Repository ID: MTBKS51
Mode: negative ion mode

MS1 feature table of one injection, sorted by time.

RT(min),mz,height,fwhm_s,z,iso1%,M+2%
9.15,146.940,1.8e1,5,-,-,-
9.15,112.987,7.1e0,9,-,-,-
9.16,526.101,3.0e0,5,-,-,-
9.17,125.928,1.7e1,9,-,-,-
9.18,144.920,1.8e1,7,-,-,-
9.18,197.804,1.1e1,4,-,-,-
9.18,647.014,1.4e1,8,-,-,-
9.18,101.941,1.3e1,12,-,-,-
9.18,160.846,1.3e1,5,-,-,-
9.18,103.922,1.1e1,6,-,-,-
9.20,114.939,1.2e1,5,-,-,-
9.21,162.838,1.7e1,6,-,-,-
9.21,163.856,8.3e0,3,-,-,-
9.21,447.120,4.1e0,5,-,-,-
9.22,676.033,7.1e0,4,-,-,-
9.23,117.931,2.3e1,5,-,-,-
9.23,162.981,1.6e1,4,-,-,-
9.23,216.858,5.3e0,4,-,-,-
9.23,680.001,5.1e0,5,-,-,-
9.24,531.098,3.9e1,4,-,-,-
9.26,172.832,1.0e1,5,-,-,-
9.27,134.894,2.3e1,7,-,-,-
9.27,103.918,1.0e1,6,-,-,-
9.27,207.838,8.1e0,3,-,-,-
9.27,229.019,6.1e0,3,-,-,-
9.27,137.895,3.0e0,3,-,-,-
9.29,187.858,9.6e0,3,-,-,-
9.29,102.946,2.7e1,6,-,-,-
9.29,125.926,1.4e1,4,-,-,-
9.29,173.868,8.1e0,5,-,-,-
9.30,173.874,1.0e1,4,-,-,-
9.31,118.907,5.1e0,5,-,-,-
9.32,117.925,1.8e1,5,-,-,-
9.32,556.017,1.0e1,6,-,-,-
9.33,103.924,1.7e1,5,-,-,-
9.36,183.016,1.6e1,5,-,-,-
9.36,174.872,1.4e1,3,-,-,-
9.36,134.988,1.1e1,7,-,-,-
9.37,144.924,1.6e1,4,-,-,-
9.37,114.935,1.0e1,7,-,-,-
